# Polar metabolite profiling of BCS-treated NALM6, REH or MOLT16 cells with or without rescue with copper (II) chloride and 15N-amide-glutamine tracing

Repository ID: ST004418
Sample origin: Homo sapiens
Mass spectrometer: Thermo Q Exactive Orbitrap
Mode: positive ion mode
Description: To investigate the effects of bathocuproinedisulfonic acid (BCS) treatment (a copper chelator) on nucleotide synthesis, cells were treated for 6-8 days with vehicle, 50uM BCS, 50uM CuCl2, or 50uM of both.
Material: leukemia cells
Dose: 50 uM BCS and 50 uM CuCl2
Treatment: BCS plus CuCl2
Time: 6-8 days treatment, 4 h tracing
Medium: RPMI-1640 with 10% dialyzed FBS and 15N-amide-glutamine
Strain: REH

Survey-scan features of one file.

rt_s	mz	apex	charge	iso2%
16	85.076	1.4e7	-	-
24	103.087	2.1e6	-	-
28	98.071	1.2e7	-	-
28	130.159	2.5e6	-	-
30	85.076	1.0e7	-	-
30	83.060	1.8e6	-	-
31	171.149	2.5e6	-	-
34	140.082	3.2e6	-	-
39	125.090	4.4e6	-	-
52	171.149	2.4e6	-	-
52	140.082	2.1e6	-	-
67	140.082	2.9e6	-	-
84	98.071	5.5e6	-	-
101	904.587	2.5e6	1	27
101	902.391	1.7e6	1	16
101	790.556	1.3e6	1	-
107	760.578	3.2e7	1	14
107	786.595	1.7e7	1	-
107	810.596	1.1e7	1	-
107	746.603	1.1e7	1	14
107	808.581	1.1e7	1	-
107	732.551	9.6e6	1	-
107	782.564	9.5e6	1	-
107	758.563	7.6e6	1	-
107	788.610	7.5e6	1	12
107	734.566	6.5e6	1	12
107	768.584	6.4e6	1	27
107	784.579	6.3e6	1	-
107	794.600	5.2e6	1	-
107	836.608	4.0e6	1	-
107	718.571	3.5e6	1	-
107	814.628	3.3e6	1	19
107	806.565	3.2e6	1	-
107	832.582	3.1e6	1	-
107	834.598	3.1e6	1	-
107	720.586	2.9e6	1	11
107	796.615	2.8e6	1	20
107	706.534	2.7e6	1	9
107	768.547	2.6e6	1	-
107	792.585	2.3e6	1	-
107	744.588	1.7e6	1	-
107	772.615	1.5e6	1	-
107	750.535	1.5e6	1	-
107	84.509	1.5e6	-	-
107	724.523	1.4e6	1	19
107	766.567	1.4e6	1	-
107	830.567	1.4e6	1	-
107	772.578	1.3e6	1	-
107	752.551	1.2e6	1	-
107	780.548	1.2e6	1	-
107	858.594	1.1e6	1	-
107	744.551	1.1e6	1	-
107	856.578	1.1e6	1	-
107	820.617	1.0e6	1	-
107	774.594	1.0e6	1	-
107	860.609	1.0e6	1	-
107	792.549	9.7e5	1	-
107	730.535	9.6e5	1	-
108	746.568	2.1e6	1	16
108	384.771	1.9e6	2	-
108	704.575	1.5e6	-	-
108	692.554	1.0e6	1	-
112	393.285	6.8e6	1	4
112	376.258	3.5e6	1	-
112	442.036	2.5e6	1	8
112	474.009	1.7e6	1	-
114	703.570	3.3e6	-	-
114	311.184	2.4e6	1	-
114	239.128	1.0e6	1	-
117	112.087	1.7e6	-	-
118	149.060	1.1e7	1	-
118	85.076	9.7e6	-	-
118	315.122	3.8e6	1	-
118	332.148	3.3e6	1	-
118	163.076	2.4e6	1	-
118	434.311	1.9e6	1	-
118	360.179	1.3e6	1	-
118	243.182	1.3e6	2	-
125	335.105	1.4e6	1	-
125	160.043	1.2e6	-	-
127	228.195	2.1e6	1	-
130	226.180	3.4e6	1	-
130	244.190	2.1e6	1	-
134	459.067	1.6e6	1	7
145	238.082	6.2e6	1	-
145	192.160	3.4e6	1	-
145	140.082	2.8e6	-	-
145	325.102	1.1e6	1	-
146	239.066	1.6e8	1	1
146	195.077	1.1e7	1	-
146	137.071	4.1e6	1	-
146	133.076	3.1e6	1	-
146	348.063	2.9e6	-	-
146	177.066	1.7e6	-	-
146	336.064	1.6e6	-	-
146	240.063	1.1e6	-	-
148	195.123	2.4e6	-	-
148	122.097	1.2e6	-	-
149	167.082	3.2e7	1	1
150	121.076	2.5e6	1	-
152	167.082	5.7e7	1	1
152	85.076	8.5e6	-	-
152	149.071	7.9e6	1	-
152	136.063	9.5e5	-	-
153	521.084	2.6e7	1	7
153	355.112	1.1e6	-	-
162	366.074	3.1e6	1	4
162	624.028	2.4e6	1	57
162	294.053	1.5e6	1	-
162	323.086	9.6e5	1	-
167	144.982	3.9e6	1	38
170	212.056	9.7e5	-	-
174	183.077	2.2e6	-	-
176	155.082	6.0e6	1	-
176	102.055	1.4e6	-	-
176	256.092	1.0e6	1	-
177	83.060	2.0e6	-	-
180	123.055	1.4e6	-	-
186	192.087	2.4e6	1	-
186	246.169	1.8e6	-	-
189	124.087	7.6e7	1	-
189	98.071	1.1e7	1	-
189	81.045	1.4e6	-	-
189	123.079	1.1e6	-	-
190	103.087	1.9e6	-	-
190	313.102	1.7e6	-	-
190	87.092	1.2e6	-	-
190	153.114	1.1e6	-	-
195	85.076	6.3e6	1	-
196	166.098	3.9e6	-	-
202	185.092	3.3e7	1	-
205	290.086	4.4e6	1	-
205	288.070	1.0e6	-	-
205	306.081	1.0e6	1	-
207	170.081	1.8e6	1	-
207	136.087	1.5e6	-	-
207	139.050	1.3e6	-	-
207	154.098	1.2e6	-	-
207	156.077	1.0e6	-	-
209	477.950	4.5e6	1	16
209	232.154	1.5e6	1	-
211	878.873	1.7e6	1	-
212	113.071	2.2e7	1	-
214	95.060	2.2e6	1	-
215	873.917	1.9e6	1	30
215	466.906	1.8e6	-	-
218	127.087	9.5e5	-	-
220	450.933	5.7e6	1	12
223	213.087	1.5e6	1	-
225	83.060	1.1e6	-	-
231	343.112	3.5e6	1	3
233	447.972	8.7e6	1	2
233	215.103	3.3e6	-	-
233	172.061	2.0e6	1	-
233	144.982	1.9e6	-	-
239	445.977	6.8e7	1	-
240	257.076	3.3e7	1	1
240	113.071	5.8e6	-	-
240	180.087	5.3e6	-	-
240	171.077	9.9e5	1	-
240	104.071	9.8e5	-	-
243	301.102	1.6e6	1	-
243	410.939	1.2e6	-	-
247	136.062	5.0e6	1	-
252	136.062	5.4e6	1	74
256	143.082	5.0e6	1	-
257	144.982	2.3e6	-	-
257	218.139	1.6e6	1	-
262	117.085	1.6e6	-	-
263	125.071	1.2e6	-	-
263	136.087	1.2e6	-	-
263	154.098	9.8e5	-	-
266	117.085	2.0e6	1	-
268	98.071	3.3e6	-	-
273	117.085	1.4e6	-	-
275	289.054	7.2e6	1	3
275	143.082	1.9e6	-	-
275	85.076	1.6e6	-	-
276	113.071	1.5e6	-	-
281	148.061	4.2e6	-	-
281	144.982	2.1e6	-	-
288	201.087	9.5e5	-	-
292	255.043	1.1e7	1	-
292	166.087	6.3e6	1	-
292	140.082	1.4e6	-	-
292	309.064	1.1e6	-	-
294	129.105	8.4e6	-	-
295	176.114	1.3e7	-	-
297	120.081	3.0e6	-	-
297	378.967	1.7e6	-	-
297	220.118	1.4e6	1	-
297	89.997	1.1e6	-	-
297	175.110	1.1e6	-	-
298	98.071	4.8e6	-	-
298	242.031	9.9e5	-	-
302	148.061	5.1e6	1	-
302	186.076	3.3e6	1	-
302	120.066	1.4e6	-	-
308	241.028	1.1e7	-	-
308	98.071	3.0e6	-	-
311	202.071	9.8e5	1	-
317	416.000	1.1e7	-	-
317	810.977	1.0e7	-	-
317	173.092	6.6e6	1	-
317	148.061	3.9e6	-	-
317	812.975	2.0e6	-	-
317	413.982	1.4e6	-	-
317	89.997	1.3e6	-	-
317	129.066	1.1e6	1	-
317	413.976	9.8e5	-	-
317	88.076	9.7e5	-	-
318	129.105	2.3e6	-	-
318	111.055	1.3e6	-	-
320	139.119	5.7e6	-	-
323	98.071	3.7e6	-	-
323	125.090	2.6e6	-	-
326	364.988	2.0e6	1	-
330	85.076	1.3e6	-	-
333	414.005	1.3e8	-	-
333	192.087	2.9e6	1	-
336	417.003	1.6e6	-	-
337	809.975	3.0e7	-	-
337	415.008	2.3e7	-	-
337	811.973	6.8e6	-	-
337	89.997	1.4e6	-	-
340	204.123	3.0e6	-	-
344	132.102	1.4e7	-	-
344	139.119	9.4e6	-	-
344	127.062	1.3e6	-	-
346	415.097	6.5e6	1	3
346	301.048	3.6e6	1	5
346	144.982	2.9e6	-	-
346	287.086	2.3e6	1	-
346	438.059	2.3e6	1	-
346	337.030	2.0e6	1	-
346	241.064	1.1e6	1	-
346	158.045	1.1e6	-	-
353	263.075	1.6e6	1	-
355	132.102	2.0e7	1	1
355	139.119	1.5e7	-	-
355	86.097	5.2e6	1	-
355	92.110	3.1e6	-	-
359	139.119	1.3e7	-	-
359	118.086	2.3e6	-	-
359	101.071	1.3e6	-	-
360	168.012	1.1e6	-	-
363	156.072	3.5e6	-	-
366	133.032	9.7e5	-	-
368	284.069	5.0e6	-	-
373	156.072	1.4e7	-	-
373	150.059	6.1e6	1	5
375	203.103	3.9e6	1	37
375	133.032	2.3e6	-	-
375	188.071	1.8e6	1	-
375	192.051	1.0e6	1	-
376	138.049	4.6e6	-	-
376	90.055	1.5e6	-	-
385	85.076	5.8e6	-	-
385	222.097	1.2e6	1	-
385	103.087	9.7e5	-	-
387	102.055	1.2e7	1	-
389	98.071	9.9e6	-	-
389	81.045	1.1e6	-	-
389	83.060	1.1e6	-	-
391	124.087	7.1e7	-	-
391	159.077	3.0e6	1	9
391	140.082	1.8e6	-	-
391	217.045	1.2e6	-	-
391	137.082	1.1e6	-	-
392	141.066	3.5e6	1	-
394	126.103	1.4e6	-	-
394	128.118	9.8e5	-	-
394	153.114	9.5e5	-	-
395	232.081	9.8e5	1	-
403	85.076	5.3e6	1	-
403	112.087	1.0e6	-	-
404	163.098	9.7e5	-	-
407	418.960	3.6e6	1	8
409	814.930	3.3e6	1	23
422	118.086	2.4e6	-	-
426	158.154	1.7e6	1	-
429	85.076	1.9e6	-	-
432	139.050	1.6e6	-	-
434	120.066	2.4e7	1	-
434	118.086	2.3e6	1	-
434	124.100	2.0e6	-	-
438	116.071	6.8e7	1	-
438	122.085	1.2e7	-	-
438	157.061	4.5e6	1	-
438	257.076	2.1e6	1	-
438	118.086	1.8e6	-	-
438	70.065	1.5e6	1	-
438	303.081	9.9e5	1	-
438	192.051	9.7e5	1	-
440	117.074	3.8e6	1	-
443	275.087	3.8e6	1	-
444	98.071	2.8e7	1	-
444	163.098	2.0e6	1	-
444	99.079	1.9e6	-	-
444	139.074	1.1e6	-	-
446	81.045	2.2e6	1	-
446	100.063	1.5e6	-	-
447	378.138	2.5e6	1	-
448	245.065	6.5e6	-	-
448	99.079	1.2e6	-	-
448	382.133	1.0e6	-	-
453	85.076	1.5e7	-	-
453	192.109	7.6e6	-	-
453	182.081	4.4e6	1	-
453	140.082	3.2e6	1	-
453	145.100	2.7e6	-	-
453	126.103	2.3e6	-	-
453	174.085	2.2e6	1	-
453	136.076	1.9e6	-	-
453	103.087	1.9e6	-	-
453	128.118	1.8e6	-	-
453	256.092	1.7e6	1	-
453	87.092	1.6e6	-	-
453	112.087	1.6e6	-	-
453	119.082	1.6e6	-	-
453	284.069	1.4e6	-	-
453	165.055	1.4e6	1	-
453	101.071	1.4e6	-	-
453	130.068	1.3e6	-	-
453	285.057	1.2e6	1	-
453	153.114	1.1e6	-	-
453	151.098	1.1e6	-	-
453	111.092	9.6e5	-	-
453	178.109	9.5e5	-	-
454	124.087	1.2e8	1	-
454	125.084	1.3e6	1	-
456	263.075	1.8e7	1	2
456	120.066	9.2e6	-	-
456	102.055	1.7e6	-	-
456	118.086	1.6e6	-	-
457	189.087	3.1e6	1	-
459	171.077	1.2e6	-	-
462	125.090	8.0e6	-	-
462	85.076	3.7e6	-	-
462	185.092	2.7e6	1	-
462	247.092	2.4e6	1	-
462	191.103	2.0e6	-	-
462	137.082	1.5e6	-	-
462	126.103	1.4e6	-	-
462	249.107	1.2e6	-	-
462	284.069	1.2e6	-	-
462	123.079	1.1e6	-	-
462	293.097	1.1e6	-	-
462	231.097	9.5e5	-	-
463	99.079	1.9e6	-	-
466	162.113	7.6e6	1	-
466	146.118	2.2e6	-	-
466	230.027	2.1e6	-	-
466	278.086	1.0e6	-	-
466	149.082	1.0e6	-	-
468	153.077	1.0e6	-	-
472	87.092	1.0e6	-	-
474	122.081	3.4e6	-	-
475	120.066	1.4e7	-	-
475	208.045	2.0e6	1	-
475	274.103	1.6e6	1	-
475	156.029	1.2e6	1	-
482	250.105	2.2e6	1	-
484	98.071	1.8e7	-	-
484	185.092	1.9e6	-	-
484	249.108	1.0e6	-	-
485	125.090	8.4e6	-	-
485	179.093	1.9e6	-	-
485	196.120	9.5e5	-	-
488	166.054	6.3e6	1	-
488	225.048	1.8e6	-	-
488	172.067	1.1e6	-	-
488	219.098	1.0e6	-	-
488	329.060	9.5e5	-	-
491	83.060	1.2e6	-	-
494	203.067	8.7e7	1	1
494	120.066	1.2e7	-	-
494	122.081	1.1e6	-	-
497	185.056	3.3e7	1	-
497	167.045	1.5e7	1	-
497	137.035	1.3e7	1	-
497	178.071	9.1e6	1	-
497	155.045	4.1e6	-	-
497	247.092	2.7e6	1	-
497	187.072	2.5e6	1	-
497	139.050	1.6e6	-	-
497	232.081	1.3e6	-	-
497	204.087	1.3e6	-	-
497	256.045	1.0e6	-	-
497	121.040	9.7e5	-	-
499	98.071	2.3e7	1	-
499	217.082	5.4e6	1	-
499	323.011	5.3e6	1	8
499	250.092	3.8e6	-	-
499	275.087	2.8e6	1	-
499	319.004	1.8e6	-	-
499	235.092	1.7e6	1	-
499	81.045	1.2e6	-	-
499	180.087	1.0e6	-	-
500	192.051	8.1e7	1	1
